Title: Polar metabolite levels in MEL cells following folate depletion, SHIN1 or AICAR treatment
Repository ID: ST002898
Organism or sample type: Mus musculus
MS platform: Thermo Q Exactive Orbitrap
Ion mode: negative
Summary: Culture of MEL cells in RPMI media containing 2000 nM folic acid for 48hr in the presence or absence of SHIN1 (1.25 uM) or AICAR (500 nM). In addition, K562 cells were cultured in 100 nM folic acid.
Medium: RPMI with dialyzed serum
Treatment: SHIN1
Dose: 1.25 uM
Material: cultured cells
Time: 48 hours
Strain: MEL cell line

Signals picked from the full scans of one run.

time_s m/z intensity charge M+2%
473 346.046 3.3e5 - -
473 259.026 3.0e5 - -
473 215.019 2.7e5 - -
473 275.021 2.4e5 - -
473 113.024 1.8e5 - -
473 466.100 1.6e5 - -
473 306.035 1.6e5 - -
473 286.970 1.6e5 - -
473 145.050 1.5e5 - -
473 337.003 1.2e5 - -
473 263.058 1.2e5 - -
473 276.072 1.2e5 - -
473 110.024 1.1e5 - -
473 186.040 1.0e5 - -
473 199.025 9.1e4 - -
473 96.970 8.7e4 - -
473 177.040 8.3e4 - -
473 212.005 8.1e4 - -
473 143.035 7.4e4 - -
473 434.075 7.3e4 - -
475 304.048 5.5e5 1 -
475 144.006 4.1e5 - -
475 425.057 3.9e5 - -
475 263.021 3.0e5 - -
475 247.026 2.8e5 - -
475 403.060 2.4e5 - -
475 323.062 2.0e5 - -
475 288.072 2.0e5 - -
475 290.032 2.0e5 - -
475 316.048 1.8e5 - -
475 303.051 1.7e5 - -
475 229.035 1.6e5 - -
475 159.066 1.2e5 - -
475 395.046 1.2e5 - -
475 156.030 1.2e5 - -
475 116.071 1.1e5 - -
475 141.019 1.1e5 - -
475 363.057 1.0e5 - -
475 443.066 7.6e4 - -
475 407.063 6.6e4 - -
477 245.030 6.5e5 - -
477 100.985 5.0e5 - -
477 209.030 4.4e5 - -
477 221.030 3.8e5 - -
477 259.009 3.4e5 - -
477 142.014 3.2e5 - -
477 272.088 3.1e5 - -
477 318.027 3.0e5 - -
477 377.053 2.5e5 - -
477 192.023 2.4e5 - -
477 172.958 2.3e5 - -
477 377.072 1.9e5 - -
477 287.004 1.8e5 - -
477 198.040 1.7e5 - -
477 289.019 1.5e5 - -
477 336.057 1.4e5 - -
477 103.999 1.3e5 - -
477 86.025 1.3e5 - -
477 220.065 1.2e5 - -
477 283.056 1.2e5 - -
477 146.046 1.2e5 - -
477 205.046 1.1e5 - -
477 301.067 1.0e5 - -
477 382.062 1.0e5 - -
477 201.004 1.0e5 - -
477 100.040 9.4e4 - -
477 139.999 9.2e4 - -
477 364.051 9.0e4 - -
477 198.954 7.7e4 - -
477 169.098 6.4e4 - -
480 228.998 9.5e5 - -
480 128.983 7.2e5 - -
480 264.054 5.7e5 - -
480 375.037 4.9e5 - -
480 151.996 3.8e5 - -
480 234.061 2.1e5 - -
480 263.040 1.6e5 - -
480 322.058 1.6e5 - -
480 317.051 1.4e5 - -
480 130.051 1.4e5 - -
480 390.048 1.4e5 - -
480 308.062 8.8e4 - -
480 371.046 7.7e4 - -
480 223.045 7.5e4 - -
480 201.040 7.4e4 - -
480 148.033 7.0e4 - -
480 124.040 6.5e4 - -
480 158.046 6.4e4 - -
482 293.032 7.5e5 - -
482 332.062 2.7e5 - -
482 179.019 1.8e5 - -
482 374.041 1.7e5 - -
482 289.056 1.5e5 - -
482 135.971 1.5e5 - -
482 323.078 1.4e5 - -
482 307.030 1.2e5 - -
482 283.264 9.8e4 - -
482 278.040 9.0e4 - -
482 304.067 8.8e4 - -
482 302.051 8.1e4 - -
482 378.047 7.5e4 - -
482 129.030 7.2e4 - -
484 173.000 9.7e5 - -
484 286.025 9.2e5 - -
484 189.004 9.0e5 - -
484 334.058 8.6e5 1 -
484 348.037 6.6e5 - -
484 71.014 6.3e5 - -
484 281.050 3.5e5 - -
484 386.033 3.5e5 - -
484 322.046 3.4e5 - -
484 386.017 3.3e5 - -
484 172.001 3.3e5 - -
484 331.011 3.2e5 - -
484 301.020 3.0e5 - -
484 89.007 2.6e5 - -
484 333.062 2.4e5 - -
484 294.993 1.9e5 - -
484 352.069 1.9e5 - -
484 290.051 1.8e5 - -
484 292.035 1.6e5 - -
484 381.031 1.6e5 - -
487 403.555 8.9e5 2 -
487 361.021 5.8e5 - -
487 373.022 5.4e5 - -
487 158.009 4.3e5 - -
487 146.017 3.8e5 - -
487 285.072 3.7e5 - -
487 250.986 3.6e5 - -
487 388.981 3.6e5 - -
487 350.054 3.1e5 - -
487 362.053 3.1e5 - -
487 88.988 3.1e5 - -
487 345.010 2.8e5 - -
487 363.037 2.8e5 - -
487 165.019 2.6e5 - -
487 391.032 2.6e5 - -
487 372.971 2.0e5 - -
487 343.011 1.8e5 - -
487 230.030 1.6e5 - -
487 104.035 1.5e5 - -
487 204.051 1.4e5 - -
487 112.988 1.1e5 - -
487 308.079 1.1e5 - -
487 162.012 9.9e4 - -
487 74.025 9.1e4 - -
487 185.009 9.0e4 - -
489 164.980 9.2e5 - -
489 344.030 8.8e5 - -
489 218.030 7.6e5 - -
489 353.053 6.9e5 - -
489 351.037 6.6e5 - -
489 259.093 5.6e5 - -
489 85.029 5.0e5 - -
489 101.024 4.7e5 - -
489 249.025 4.5e5 - -
489 808.121 4.4e5 - -
489 160.025 4.2e5 - -
489 289.037 4.0e5 - -
489 173.070 3.9e5 - -
489 321.027 3.7e5 - -
489 111.020 3.5e5 - -
489 276.040 3.2e5 - -
489 111.008 3.2e5 - -
489 100.988 3.1e5 - -
489 346.058 3.1e5 - -
489 254.697 3.1e5 - -
489 207.014 3.0e5 - -
489 174.988 3.0e5 - -
489 366.048 2.9e5 - -
489 333.027 2.5e5 - -
489 238.007 2.5e5 - -
489 194.991 2.4e5 - -
489 115.999 2.3e5 - -
489 212.989 2.2e5 - -
489 433.043 2.2e5 - -
489 349.022 2.1e5 - -
489 102.019 2.1e5 - -
489 231.014 2.0e5 - -
489 350.041 1.9e5 - -
489 170.009 1.7e5 - -
489 256.993 1.7e5 - -
489 507.008 1.7e5 1 -
489 188.020 1.4e5 - -
489 245.077 1.4e5 - -
491 399.937 6.3e5 - -
491 334.046 5.7e5 - -
491 162.041 3.2e5 - -
491 278.087 2.5e5 - -
491 203.031 1.5e5 - -
493 166.054 9.7e5 - -
493 171.041 5.0e5 - -
493 118.998 4.5e5 - -
493 116.007 1.4e5 - -
496 514.104 1.2e5 - -
498 346.117 6.7e5 - -
500 207.051 9.1e5 - -
500 486.109 8.5e5 - -
500 135.010 7.9e5 - -
500 337.088 5.9e5 - -
